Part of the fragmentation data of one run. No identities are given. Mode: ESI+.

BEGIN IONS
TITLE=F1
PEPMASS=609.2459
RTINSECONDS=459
109.0628 60
137.0579 52
146.1288 65
214.0309 53
215.0566 61
217.0465 56
241.0492 55
262.0729 53
281.0774 530
282.0830 105
299.0925 80
326.6915 64
335.1152 73
349.1436 409
350.1384 144
351.1586 999
352.1554 152
353.1373 53
354.1800 53
389.0803 56
448.1709 53
607.2559 76
END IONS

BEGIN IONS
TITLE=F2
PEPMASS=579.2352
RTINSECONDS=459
178.8894 59
183.0242 59
215.0303 208
217.0915 73
229.0875 63
251.0684 197
270.0759 57
273.0759 88
286.1093 66
301.1358 91
321.0222 70
323.1418 67
349.1428 370
350.1570 63
351.0352 59
351.1590 999
352.1631 116
357.1248 70
367.1535 67
416.1376 74
576.3233 66
577.2455 107
END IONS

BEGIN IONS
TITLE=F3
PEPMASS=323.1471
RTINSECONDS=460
121.0996 63
128.0615 46
155.0895 41
155.9831 39
158.9261 55
161.0107 63
177.0517 54
183.9220 41
219.1029 53
241.0501 66
247.2880 42
253.0886 66
255.0579 51
275.0675 54
281.0424 46
281.0799 425
282.0863 62
290.0871 58
299.0896 89
321.1508 72
321.2358 43
323.1468 999
END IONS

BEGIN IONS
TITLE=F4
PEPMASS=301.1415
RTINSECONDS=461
109.0997 67
135.0798 57
163.0728 243
164.0596 80
171.0077 65
175.0374 241
185.0601 65
187.0455 110
195.1126 69
215.0596 69
227.0709 67
229.0775 69
241.1500 75
243.1019 59
245.0771 75
258.0810 102
263.0866 67
269.1350 80
272.0716 100
276.0788 57
281.0804 67
301.1441 999
END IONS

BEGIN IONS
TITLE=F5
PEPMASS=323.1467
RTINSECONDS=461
101.0619 30
130.0839 31
137.1344 52
152.9554 31
211.0774 43
213.0503 46
239.0675 38
239.8496 40
243.1007 28
261.2190 46
271.0995 61
275.1490 46
279.0804 29
279.1023 29
281.0789 420
282.0822 88
290.0859 35
299.0862 63
300.1057 36
321.1817 34
321.2348 70
323.1485 999
END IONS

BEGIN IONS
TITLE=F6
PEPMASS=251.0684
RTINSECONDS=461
95.0828 21
111.0489 34
123.0477 24
136.9219 22
139.0082 26
150.1384 49
157.0605 26
159.0856 38
160.9941 28
171.0846 36
182.9715 39
183.9941 22
190.9581 35
193.1617 20
195.0628 85
200.9868 41
215.0673 35
236.0975 18
246.9879 28
249.0738 25
251.0701 999
END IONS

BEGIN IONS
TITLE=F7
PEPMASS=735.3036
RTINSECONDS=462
177.0569 117
243.0984 136
251.0694 180
281.0837 132
293.0668 823
361.1004 251
371.0746 369
372.0774 151
389.0862 174
390.0916 159
401.1254 999
402.1274 218
419.1352 804
420.1384 234
463.7111 128
484.1227 140
495.1588 140
507.1883 268
561.2224 113
621.2335 341
673.2964 138
732.1813 153
END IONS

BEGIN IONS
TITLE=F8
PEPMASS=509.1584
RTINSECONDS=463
184.0723 68
251.0698 278
252.0701 37
265.0826 348
266.0869 88
267.0953 67
269.0778 61
281.0784 363
299.0897 97
300.0857 63
339.2904 225
386.1201 32
475.2874 39
507.1801 999
END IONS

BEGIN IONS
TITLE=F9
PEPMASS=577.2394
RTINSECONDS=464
127.1092 70
138.1039 84
227.2049 70
251.0731 88
275.1886 79
281.0785 115
307.0252 77
320.0701 70
331.2339 137
335.1310 86
345.2383 177
346.2456 154
349.0667 102
349.1414 825
350.1456 256
391.1322 70
477.6893 77
482.1189 77
537.2514 165
538.2584 273
562.2263 91
577.2409 999
END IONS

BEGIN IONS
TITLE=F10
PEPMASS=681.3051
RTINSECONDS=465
215.0296 256
337.1416 845
338.1365 126
338.1772 56
367.1514 60
377.0609 69
502.1111 56
528.1390 66
529.1848 123
556.1210 152
557.1234 72
570.1294 152
571.1383 56
572.1427 70
598.1165 84
599.1271 119
644.1741 120
646.1668 104
662.1820 187
663.1768 59
664.1881 110
681.3043 999
END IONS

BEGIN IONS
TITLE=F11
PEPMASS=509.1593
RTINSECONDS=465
124.9377 51
170.9809 113
184.0751 31
198.9780 56
227.0073 41
245.0179 79
251.0692 151
263.0289 66
265.0825 205
266.0970 46
281.0801 211
282.0810 42
299.0880 44
325.2096 32
461.2033 60
507.1786 461
507.2476 999
END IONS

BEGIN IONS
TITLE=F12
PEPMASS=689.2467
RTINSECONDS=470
183.0441 87
229.0871 109
263.2405 54
337.2737 999
338.2768 230
400.1466 56
414.1708 36
415.1769 46
428.1752 34
445.2799 50
525.1727 32
557.2373 42
558.2424 81
559.2521 32
585.2365 68
586.2288 32
587.2112 33
602.2410 90
603.2349 46
629.2302 45
671.2454 45
689.2438 253
END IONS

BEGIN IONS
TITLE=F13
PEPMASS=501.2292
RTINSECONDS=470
118.9201 88
136.9332 131
154.9421 56
164.9630 276
182.9708 138
200.9801 178
218.9923 71
220.9895 94
243.0981 60
257.0145 101
259.0254 59
259.0991 104
275.0175 77
282.8750 50
319.1970 163
337.2070 176
338.2113 74
455.1972 52
473.2015 252
474.1974 59
483.2302 71
501.2299 999
END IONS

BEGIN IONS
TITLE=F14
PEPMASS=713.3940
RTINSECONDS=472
109.1012 53
154.9416 61
164.9611 165
182.9733 57
183.0417 113
200.9830 102
220.9866 55
229.0871 124
238.9957 109
257.0147 64
319.1929 57
337.2185 76
337.2740 999
338.2781 270
339.2805 66
373.0896 88
403.1436 151
473.1976 130
482.2505 65
485.2571 77
501.2263 181
711.3494 62
END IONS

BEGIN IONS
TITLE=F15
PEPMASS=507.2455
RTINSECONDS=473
124.9385 57
135.1169 21
142.9474 29
170.9796 134
196.9812 25
198.9739 35
227.0057 29
245.0171 50
251.0670 87
259.0968 23
263.0304 68
265.0838 89
269.0779 30
281.0776 178
299.0850 44
337.2754 25
342.2249 21
461.2053 62
505.2233 26
505.2495 24
505.3556 24
507.2466 999
END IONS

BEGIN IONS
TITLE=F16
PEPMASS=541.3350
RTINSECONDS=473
103.0368 58
124.0451 62
164.9610 109
171.0761 55
182.0436 55
264.2478 95
269.1731 60
281.0790 670
282.0960 129
299.0742 74
316.1931 60
337.2115 97
337.2760 81
372.0760 80
405.1292 99
435.1355 67
501.2294 129
538.3160 64
539.2726 61
539.3071 60
539.3500 80
541.3322 999
END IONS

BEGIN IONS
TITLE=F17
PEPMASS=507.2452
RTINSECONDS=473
124.9364 43
170.9791 99
188.9787 18
198.9722 32
216.9855 24
227.0038 30
229.0848 26
245.0136 46
251.0662 148
252.0727 21
259.0933 34
263.0268 24
265.0866 56
269.0782 26
281.0780 226
282.0815 49
299.0901 87
325.2069 20
337.2779 25
461.2066 37
505.2237 27
507.2464 999
END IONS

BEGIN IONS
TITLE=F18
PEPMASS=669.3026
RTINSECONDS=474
243.1774 143
295.0952 148
345.2396 378
349.1393 127
350.1394 115
441.1205 260
442.1229 122
463.1697 143
478.2000 184
507.2763 205
508.2604 129
512.1627 208
593.2274 134
596.0500 127
607.2896 182
608.2699 134
621.2704 129
649.2734 217
649.3773 139
650.2664 205
667.2780 999
669.2971 686
END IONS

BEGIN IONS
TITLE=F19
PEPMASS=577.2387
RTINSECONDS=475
81.0678 110
116.0707 639
156.0585 100
163.1463 100
241.1529 100
243.1694 121
337.1344 116
338.2446 118
347.1371 126
349.1398 315
441.1129 150
442.1219 213
460.1565 108
490.1848 103
501.2276 108
507.2434 294
523.2347 105
537.2479 195
538.2556 121
547.1903 245
548.1939 113
577.2391 999
END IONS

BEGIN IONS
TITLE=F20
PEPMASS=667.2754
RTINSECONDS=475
329.2385 98
337.2755 112
345.2428 225
346.2475 200
368.1698 93
393.1533 111
405.1824 114
441.1212 200
449.1629 109
450.1918 105
461.1970 116
490.1982 103
493.1658 123
501.2287 102
533.2195 132
561.2512 112
579.2665 175
589.2391 285
594.2381 145
607.2549 342
649.2617 125
667.2839 999
END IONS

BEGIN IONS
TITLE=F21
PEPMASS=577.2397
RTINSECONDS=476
116.0695 49
118.0845 49
177.1217 28
183.1080 28
217.1146 35
244.1743 44
319.2229 96
345.2388 93
346.2423 32
349.1035 33
349.1415 177
350.1466 59
381.1689 28
430.1872 38
441.1190 78
501.2331 51
507.2475 220
537.2236 32
538.2538 42
575.2258 112
575.3461 45
577.2419 999
END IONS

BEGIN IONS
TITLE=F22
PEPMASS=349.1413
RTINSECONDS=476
90.9726 60
111.0838 111
123.1142 72
161.0948 106
171.1078 83
173.1311 36
178.0760 65
179.1395 101
216.0369 57
218.0874 70
223.0462 62
263.1642 75
302.1256 127
307.0945 83
313.0773 93
321.0633 67
349.1439 999
END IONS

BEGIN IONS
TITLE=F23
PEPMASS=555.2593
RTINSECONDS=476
93.0663 121
135.1172 101
136.1150 83
151.0785 121
153.1264 139
164.9609 83
165.0545 763
195.0650 83
209.0481 101
237.0715 89
265.0696 288
266.0770 147
313.1052 137
328.1610 107
338.2845 171
403.1394 999
404.1442 481
512.2161 105
552.3530 159
553.3407 127
553.3680 147
555.2595 95
END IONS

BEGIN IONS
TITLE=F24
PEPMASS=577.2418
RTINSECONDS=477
116.0710 67
170.9781 27
243.1709 39
253.1070 25
271.0635 48
281.0802 22
319.2271 61
320.2292 35
323.1438 30
337.2722 37
345.2451 29
346.2506 35
349.1382 92
441.1165 42
507.2470 127
512.1933 33
531.1959 23
537.2453 125
538.2469 40
573.8483 45
575.2189 33
577.2416 999
END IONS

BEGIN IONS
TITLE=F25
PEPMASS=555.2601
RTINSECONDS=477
122.0336 140
135.1157 168
153.1321 131
165.0540 645
166.0571 198
209.0831 166
228.1079 85
238.0826 80
239.0721 90
241.0711 117
265.0708 670
266.0751 229
317.1938 87
339.2860 87
403.1358 999
404.1410 409
421.1640 78
473.2021 90
551.8334 108
552.2903 108
552.3428 119
553.2699 101
END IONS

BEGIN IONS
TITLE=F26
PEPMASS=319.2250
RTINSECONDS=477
84.9600 98
90.9768 165
135.0768 128
165.1236 105
167.1874 125
205.0474 105
229.0879 105
230.0522 105
239.2373 108
241.1458 101
243.0668 122
247.9499 105
259.0989 587
262.8788 125
269.1357 145
274.0837 159
281.0784 813
282.0810 118
299.0908 108
305.0809 111
315.1034 111
319.2277 999
END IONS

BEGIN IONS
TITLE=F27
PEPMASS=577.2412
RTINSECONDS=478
116.0699 29
170.9806 32
243.1717 31
259.0989 23
319.2232 48
345.2388 49
346.2456 34
349.1415 204
397.0840 26
441.1165 60
442.1165 41
501.2271 41
507.2040 59
507.2413 111
508.2559 27
509.2464 23
537.2523 172
538.2558 144
547.1986 46
548.1993 51
559.2329 31
577.2410 999
END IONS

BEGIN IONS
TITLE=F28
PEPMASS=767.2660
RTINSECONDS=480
165.0569 66
177.1332 62
194.1329 55
248.0355 75
263.0535 388
264.0582 76
276.0590 118
313.1375 65
337.2640 59
377.1335 66
507.2444 102
508.2530 62
513.1895 153
528.2260 62
554.2401 66
576.1353 55
593.1502 62
599.1169 220
614.1329 63
615.1357 84
763.4440 62
767.2660 999
END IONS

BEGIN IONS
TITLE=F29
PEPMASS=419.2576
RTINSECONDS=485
81.0707 32
98.9839 130
155.0108 446
183.0421 999
184.0468 68
263.2302 71
361.0952 52
362.0995 41
380.0073 32
389.0846 191
390.0912 33
401.1278 66
417.2559 35
END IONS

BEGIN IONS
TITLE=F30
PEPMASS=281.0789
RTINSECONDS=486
81.0690 999
85.0252 333
97.1050 333
109.0997 308
123.1137 782
133.0647 653
135.1180 615
139.0976 410
140.9232 384
142.1578 410
149.1287 538
187.0436 359
194.9940 436
203.0455 487
237.1533 320
243.1253 410
251.1169 500
253.2672 474
258.2885 474
263.2461 910
272.9818 577
279.1297 397
END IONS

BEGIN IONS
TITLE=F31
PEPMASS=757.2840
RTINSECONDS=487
183.0441 25
185.0231 49
237.0724 43
263.0444 19
337.2732 36
389.0881 23
411.0645 52
412.0714 22
419.1376 49
420.1372 34
427.0969 34
440.1090 60
441.1154 154
442.1248 32
445.2668 28
591.1190 21
621.1609 49
636.2429 19
727.2371 64
728.2300 19
742.2662 31
757.2852 999
END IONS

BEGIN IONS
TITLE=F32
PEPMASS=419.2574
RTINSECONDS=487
98.9842 112
109.1023 80
133.0999 46
155.0098 327
183.0411 999
191.0736 50
237.1725 71
258.0458 70
269.0430 81
316.0374 49
327.0618 50
328.0524 59
342.0366 48
343.0937 60
361.0857 70
370.1161 72
371.0745 48
389.0838 268
390.0935 135
402.1347 93
404.1141 60
415.8269 54
END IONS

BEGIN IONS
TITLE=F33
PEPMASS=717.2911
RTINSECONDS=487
95.0844 93
151.0726 179
155.0155 179
163.0410 108
164.0814 90
183.0426 350
226.0478 139
228.0724 106
241.0693 203
259.0999 137
304.8934 90
328.0578 155
337.2699 161
389.0879 372
401.1367 169
403.1399 485
404.1349 260
419.1380 999
420.1474 176
507.2488 163
636.3242 111
671.3067 92
END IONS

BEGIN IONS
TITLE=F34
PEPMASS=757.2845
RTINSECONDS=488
81.0721 31
98.9824 56
127.0144 137
155.0107 197
163.0389 80
183.0430 691
201.0512 181
245.2273 50
263.2332 79
337.2734 999
338.2770 163
441.1176 47
445.2717 367
446.2686 38
459.2502 87
485.2656 33
494.2744 58
727.2458 54
757.2780 306
END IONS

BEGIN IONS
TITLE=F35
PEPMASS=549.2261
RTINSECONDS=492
136.9340 58
152.0267 39
163.0419 146
164.9600 42
200.9895 39
229.0907 42
251.0666 746
252.0755 200
269.0822 144
321.1466 999
321.2452 44
321.8094 37
322.1524 189
322.2188 34
337.2031 116
347.0893 51
359.1437 35
455.1845 42
501.2251 244
502.2388 67
546.3450 40
547.3433 39
END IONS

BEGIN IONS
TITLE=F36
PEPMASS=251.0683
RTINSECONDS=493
81.0702 372
84.9602 230
109.9989 201
118.9195 405
136.9316 999
148.0186 167
154.9403 222
160.0342 548
182.9746 159
183.9936 159
187.0659 284
196.0756 180
200.9804 259
202.0634 209
217.0857 159
218.9880 293
228.9759 167
237.0100 619
237.1010 330
243.0173 159
246.9932 255
251.0645 781
END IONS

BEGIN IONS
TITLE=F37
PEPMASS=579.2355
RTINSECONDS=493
116.0680 90
164.1188 64
185.0298 59
271.0634 61
280.1362 49
281.0818 999
282.0814 307
299.0890 193
321.1468 695
321.2442 52
322.1516 203
337.1373 52
337.2369 48
349.1405 322
350.1426 80
441.1157 56
462.2145 53
508.2553 52
509.2626 63
576.3370 55
577.2458 144
577.3335 58
END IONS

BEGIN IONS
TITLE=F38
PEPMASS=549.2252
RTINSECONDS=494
90.9784 123
182.9714 148
229.0883 273
251.0680 713
252.0742 191
253.0711 103
257.0048 97
269.0732 127
319.1865 210
321.1490 470
321.2320 101
322.1523 125
330.1799 86
403.1364 84
445.2114 94
473.1956 219
501.2317 999
502.2316 219
503.2696 88
546.3468 109
547.2402 90
547.3584 146
END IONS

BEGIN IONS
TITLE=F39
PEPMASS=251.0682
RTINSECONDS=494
81.0723 63
83.0826 134
109.1012 79
118.9188 136
123.0436 110
134.0364 55
136.9311 255
154.9399 55
160.0359 54
164.9587 75
178.0679 58
182.9734 89
189.0489 66
190.0392 63
192.9564 54
195.0667 63
200.9845 103
210.9670 120
211.0720 65
213.1016 56
218.9957 69
251.0687 999
END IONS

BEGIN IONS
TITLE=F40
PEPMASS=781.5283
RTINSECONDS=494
101.0588 6
175.1190 5
251.0730 8
345.1709 6
367.1895 5
462.8755 7
468.3434 5
485.2751 5
501.2210 9
507.2385 5
521.2443 8
529.2579 5
722.8231 5
777.5783 23
778.5707 17
779.2079 6
779.5812 7
781.5277 999
END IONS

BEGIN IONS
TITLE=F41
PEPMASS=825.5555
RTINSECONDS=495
97.0647 12
118.9180 11
131.0706 12
155.0109 13
188.9575 15
291.2001 16
327.2610 14
329.0640 12
397.0922 12
485.2604 23
490.3678 12
501.2234 28
507.2518 30
564.3909 12
593.2441 15
663.3344 16
687.3607 12
694.3372 14
821.6085 14
822.1941 12
822.6102 14
825.5536 999
END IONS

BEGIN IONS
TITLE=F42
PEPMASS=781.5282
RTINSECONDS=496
219.1475 12
229.0831 12
245.1121 21
335.1227 13
403.2052 14
427.2603 14
430.0973 13
491.1315 13
494.7002 12
501.2373 12
503.2148 12
507.2509 21
521.2188 15
521.2531 16
523.3441 13
537.1901 14
577.3793 11
608.2485 16
650.4677 12
716.5090 11
777.5643 14
781.5264 999
END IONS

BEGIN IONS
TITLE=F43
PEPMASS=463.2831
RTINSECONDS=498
79.0549 34
81.0711 90
93.0702 37
95.0841 39
109.0996 58
127.0143 120
127.0778 33
135.1175 40
155.0114 163
183.0425 676
201.0505 81
245.2264 65
263.2348 92
264.2418 35
335.2581 54
337.2743 999
338.2773 184
445.2706 85
END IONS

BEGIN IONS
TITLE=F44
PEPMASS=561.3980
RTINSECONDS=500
109.1017 27
187.1655 18
229.0885 20
275.0917 20
280.0269 18
281.1770 18
290.9160 19
314.0517 19
321.1500 26
323.1483 17
331.0515 18
342.0616 17
349.0200 18
359.2139 21
371.2521 20
419.2166 18
445.6701 26
493.2155 22
525.4576 22
530.6623 20
537.3101 18
561.3981 999
END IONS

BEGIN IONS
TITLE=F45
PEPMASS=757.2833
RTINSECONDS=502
81.0702 25
185.0221 47
236.0693 19
263.0576 20
402.1260 24
403.1363 21
411.0689 112
412.0630 42
413.0755 26
419.1381 26
426.0934 64
427.1032 50
441.1165 214
442.1229 76
444.1096 23
458.1194 21
459.1254 23
603.1566 28
621.1616 74
622.1564 23
739.2828 21
757.2849 999
END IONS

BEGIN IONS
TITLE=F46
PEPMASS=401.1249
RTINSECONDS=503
80.0244 40
122.0351 44
195.0390 41
201.0930 44
222.1691 48
247.0482 53
266.0627 61
271.0580 62
273.0771 45
297.0847 48
300.0654 55
316.0898 43
328.0571 49
343.0880 72
349.0629 67
354.0750 42
370.1018 55
371.0773 266
386.0951 49
389.0958 41
399.3018 140
401.1238 999
END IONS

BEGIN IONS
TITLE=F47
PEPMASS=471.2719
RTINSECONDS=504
79.0529 26
81.0677 25
98.9743 22
121.1046 22
123.0779 28
143.0180 33
156.9613 31
161.0549 27
189.0552 27
213.0572 24
229.0831 144
245.1336 42
268.1121 24
283.1845 24
305.2176 26
358.1602 31
361.0755 29
365.1793 27
375.2224 24
420.5057 23
463.1710 25
471.2749 999
END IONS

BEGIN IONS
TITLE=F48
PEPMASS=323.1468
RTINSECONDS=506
85.0618 42
128.9556 43
155.0847 44
183.0805 75
191.1464 39
201.0841 47
227.0496 43
229.0511 58
229.0823 44
242.0377 44
251.1143 39
259.0976 42
275.0997 44
281.0776 475
282.0720 78
290.0828 44
297.1147 41
299.0927 66
312.2188 60
321.1440 64
321.2391 128
323.1472 999
END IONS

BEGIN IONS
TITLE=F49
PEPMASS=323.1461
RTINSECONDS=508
84.9582 40
107.0891 41
131.0457 43
153.1251 40
161.0594 46
163.1503 44
185.0638 56
200.9894 48
203.0310 66
211.0746 42
239.1014 49
251.1624 68
253.0952 42
255.0693 41
255.1528 38
281.0769 415
282.0840 94
299.0880 155
310.9991 59
321.1657 56
321.2409 154
323.1463 999
END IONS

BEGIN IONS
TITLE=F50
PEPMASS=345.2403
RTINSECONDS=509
81.0319 167
85.1003 59
98.9914 56
113.0578 57
125.0567 116
126.0599 52
137.0602 57
143.0651 47
163.1490 66
178.8825 50
229.0916 50
233.0027 54
242.1252 54
243.1712 221
258.0768 85
269.1172 68
278.8728 73
301.0608 56
303.0616 73
324.0441 83
343.2231 59
345.2431 999
END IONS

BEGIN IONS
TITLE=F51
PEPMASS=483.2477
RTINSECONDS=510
123.0411 53
124.9359 39
137.1373 39
153.1237 34
154.1333 29
170.9797 245
182.9717 41
189.0513 42
198.9762 33
205.0220 40
219.9998 34
244.0743 48
245.0210 43
251.0725 178
252.0763 62
259.0956 145
263.0331 42
271.0822 41
341.0871 32
437.2029 66
438.2133 83
483.2495 999
END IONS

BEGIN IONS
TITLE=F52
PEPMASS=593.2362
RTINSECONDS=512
86.0976 135
149.0976 129
151.1153 126
182.9760 185
217.0478 135
229.0825 242
253.1398 141
259.0920 333
263.0523 198
305.1711 135
337.1388 185
337.2148 179
349.1387 261
361.1484 195
362.1417 198
365.1484 173
397.0854 280
411.0719 135
440.1111 751
441.1089 386
461.1021 129
593.2345 999
END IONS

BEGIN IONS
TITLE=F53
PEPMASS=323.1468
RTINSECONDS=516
95.0878 49
133.0064 57
135.1195 40
149.0176 40
191.1819 50
207.0998 69
213.0591 45
219.1749 42
229.0547 37
239.0697 67
265.1453 47
271.1000 40
281.0798 262
282.0899 37
290.0852 42
295.3145 61
297.1181 57
299.0858 98
301.0212 61
307.2735 54
321.1647 40
323.1461 999
END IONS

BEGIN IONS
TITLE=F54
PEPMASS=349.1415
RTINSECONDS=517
121.0927 729
130.9984 621
161.1090 837
173.0072 729
201.0504 945
209.0850 810
211.9110 729
213.0533 864
227.0217 864
229.0832 810
245.1282 918
257.0095 918
293.1454 918
302.9884 729
319.1929 918
329.1430 972
330.9124 999
335.1843 648
336.9236 891
346.0831 864
347.2274 864
347.2635 999
END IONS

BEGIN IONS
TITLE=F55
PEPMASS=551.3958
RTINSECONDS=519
112.0282 62
131.0016 125
206.1257 64
319.1953 82
337.2037 202
374.2571 999
374.7604 362
375.2621 109
376.2536 44
END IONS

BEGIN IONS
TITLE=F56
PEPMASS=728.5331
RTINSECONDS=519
374.2566 154
374.7603 82
377.2665 999
378.2689 149
END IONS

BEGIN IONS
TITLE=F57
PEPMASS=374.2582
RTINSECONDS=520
81.0689 53
112.0286 55
121.0362 99
130.9989 184
136.9289 56
143.0826 52
149.0211 76
157.1017 123
164.9711 67
168.0419 58
179.1803 107
182.9731 148
201.0930 85
207.1276 52
211.0237 56
229.0868 280
243.1434 235
252.1466 64
320.2004 67
337.2012 110
337.2791 75
374.2589 999
END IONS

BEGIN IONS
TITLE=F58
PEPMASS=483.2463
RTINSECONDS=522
124.9366 69
164.0847 46
170.9796 123
182.9801 78
183.0558 48
205.9522 54
227.0034 56
229.0792 67
251.0717 88
253.0789 75
253.1404 59
259.0998 103
261.0159 55
283.1776 50
335.1851 56
337.2746 55
437.2028 335
438.2019 60
441.1130 47
459.1572 83
481.3357 49
483.2445 999
END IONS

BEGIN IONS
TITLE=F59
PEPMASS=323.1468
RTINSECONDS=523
150.0565 42
165.1321 35
183.0794 50
195.1468 50
203.0177 34
205.0438 31
209.1302 30
213.0519 28
225.0401 36
229.0840 30
233.0377 33
237.1115 37
238.9814 30
255.0778 31
281.0775 188
283.0898 29
285.1217 37
290.0761 56
297.1102 61
299.0939 32
300.1089 37
323.1466 999
END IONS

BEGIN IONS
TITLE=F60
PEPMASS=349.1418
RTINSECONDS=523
79.0509 69
90.9778 67
135.1197 37
172.9461 55
189.0072 53
206.1615 59
213.1107 41
227.0659 106
245.0798 53
245.1150 55
249.1147 47
273.2690 59
309.0866 45
309.1628 43
311.0835 61
320.2545 45
321.0581 65
325.1034 67
346.0312 24
347.2656 61
349.1441 999
END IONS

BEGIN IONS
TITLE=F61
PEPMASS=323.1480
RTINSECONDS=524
117.0695 23
121.1031 28
156.1375 53
159.0435 23
165.0843 25
187.9740 25
206.0341 34
215.1097 27
228.0396 39
241.0482 36
251.0405 31
255.0642 33
281.0813 328
282.0390 28
282.0882 53
290.0789 44
291.1154 27
297.1154 89
299.0899 67
320.9288 33
321.1538 29
323.1484 999
END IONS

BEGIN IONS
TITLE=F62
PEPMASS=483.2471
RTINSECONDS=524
96.0874 54
99.0453 58
124.9392 82
138.0608 88
139.0074 73
148.9993 94
165.0538 57
166.0861 59
181.0459 49
227.0102 49
229.0476 52
229.0876 61
243.0594 56
243.1027 142
245.0226 99
251.0718 156
252.0753 52
253.0843 93
259.1083 138
282.1126 57
437.2010 262
483.2468 999
END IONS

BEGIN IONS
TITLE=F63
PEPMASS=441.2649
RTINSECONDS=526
95.0835 43
98.9842 140
123.0399 45
127.0151 206
137.0550 34
155.0098 288
183.0418 955
184.0436 31
201.0534 124
273.0768 96
313.2742 999
314.2774 260
319.1921 86
337.2065 114
393.2297 73
394.2366 40
421.2721 157
422.2736 36
439.2408 58
441.2651 819
END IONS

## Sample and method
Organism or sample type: Citrus sinensis
Mass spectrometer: maXis 4G
Preparation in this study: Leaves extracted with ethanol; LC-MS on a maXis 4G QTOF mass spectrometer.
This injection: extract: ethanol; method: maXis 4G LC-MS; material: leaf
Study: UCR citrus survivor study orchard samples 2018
